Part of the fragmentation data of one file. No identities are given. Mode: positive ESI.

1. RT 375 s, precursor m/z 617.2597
strong (>30%): 83.413 148.075 184.203

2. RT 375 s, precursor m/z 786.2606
strong (>30%): 73.372 124.409 164.697 215.189

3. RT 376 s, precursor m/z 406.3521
strong (>30%): 216.285 216.309 256.263
medium (5-30%): 95.322

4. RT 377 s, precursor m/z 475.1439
strong (>30%): 85.029 97.029 145.050 181.087 209.081
medium (5-30%): 67.055 79.055 105.018 119.086 123.045 271.060 383.220

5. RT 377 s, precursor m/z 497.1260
strong (>30%): 85.029 105.070 249.074 292.149 327.069

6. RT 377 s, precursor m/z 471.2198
strong (>30%): 333.079

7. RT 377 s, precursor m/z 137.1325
strong (>30%): 51.217 54.789

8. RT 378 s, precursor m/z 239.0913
strong (>30%): 69.071 239.093
medium (5-30%): 93.070 119.086 125.023 143.034

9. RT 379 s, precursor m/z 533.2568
strong (>30%): 57.070 69.034 81.034 165.127
medium (5-30%): 263.091

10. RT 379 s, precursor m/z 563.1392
strong (>30%): 272.068 300.063

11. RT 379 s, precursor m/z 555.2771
strong (>30%): 333.079
medium (5-30%): 65.996 217.265 218.353

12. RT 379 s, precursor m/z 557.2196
strong (>30%): 119.011 241.031 377.105
medium (5-30%): 86.501

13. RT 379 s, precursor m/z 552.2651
strong (>30%): 81.070
medium (5-30%): 201.039

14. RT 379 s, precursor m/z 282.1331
strong (>30%): 81.070 85.029 123.081 207.102
medium (5-30%): 76.040 121.065 151.038 165.092 268.000

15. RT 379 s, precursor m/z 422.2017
strong (>30%): 158.801 224.957

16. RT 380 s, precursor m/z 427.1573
strong (>30%): 214.922 227.052
medium (5-30%): 179.105

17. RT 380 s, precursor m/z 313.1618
strong (>30%): 107.050
medium (5-30%): 69.070 93.070 151.039 201.037 285.075

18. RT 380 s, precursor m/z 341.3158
strong (>30%): 55.055 95.086 220.840

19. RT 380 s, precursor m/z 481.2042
strong (>30%): 245.064 437.214
medium (5-30%): 69.070 93.070 105.070 119.086 133.101 215.143

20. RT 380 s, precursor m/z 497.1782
strong (>30%): 453.133
medium (5-30%): 93.070 289.053

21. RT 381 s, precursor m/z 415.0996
strong (>30%): 383.072
medium (5-30%): 55.055 95.086 107.086 311.202

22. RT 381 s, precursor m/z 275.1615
strong (>30%): 57.071 70.066 79.055 215.223 257.266
medium (5-30%): 71.069 102.091

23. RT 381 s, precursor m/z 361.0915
strong (>30%): 257.044 273.076 329.065
medium (5-30%): 175.039 229.049 254.021

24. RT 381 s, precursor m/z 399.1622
strong (>30%): 128.071
medium (5-30%): 105.070

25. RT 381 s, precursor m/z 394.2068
strong (>30%): 69.034 69.070 105.018

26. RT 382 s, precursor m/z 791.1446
strong (>30%): 117.070 257.046 301.068

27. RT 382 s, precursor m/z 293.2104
strong (>30%): 67.055 79.055 91.055 105.070 109.102 127.039 133.101 234.112
medium (5-30%): 147.044 159.116 222.091

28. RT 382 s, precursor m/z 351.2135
strong (>30%): 81.070 117.625 127.075 133.101

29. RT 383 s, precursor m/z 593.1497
strong (>30%): 330.073
medium (5-30%): 69.034 259.060 271.060 315.050

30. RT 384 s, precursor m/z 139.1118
strong (>30%): 73.958 96.096

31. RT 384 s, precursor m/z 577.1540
strong (>30%): 314.079
medium (5-30%): 135.044 215.153 271.061

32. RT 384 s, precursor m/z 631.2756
strong (>30%): 58.718 140.071 157.242 204.066 399.160

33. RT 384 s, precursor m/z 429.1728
strong (>30%): 73.047 253.142
medium (5-30%): 68.970 167.055 313.033 353.064 367.116

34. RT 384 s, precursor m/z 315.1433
strong (>30%): 272.068 287.091
medium (5-30%): 85.029 93.070 135.044 227.070 243.064 259.066

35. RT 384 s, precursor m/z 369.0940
strong (>30%): 81.071 161.059 181.050 207.065

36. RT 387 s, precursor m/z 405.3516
strong (>30%): 69.071 81.070 133.102 199.148

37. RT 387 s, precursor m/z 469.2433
strong (>30%): 81.034 85.029 119.086 145.101 221.191
medium (5-30%): 61.029 73.029 105.019 123.117 137.096 154.076 159.029 189.040 201.163 287.200

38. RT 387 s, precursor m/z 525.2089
strong (>30%): 481.241
medium (5-30%): 81.070 200.128 245.064 287.036 439.230

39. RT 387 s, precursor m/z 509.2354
strong (>30%): 79.054 185.042 203.052 216.151 243.048 261.182

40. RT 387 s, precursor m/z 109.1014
strong (>30%): 67.055
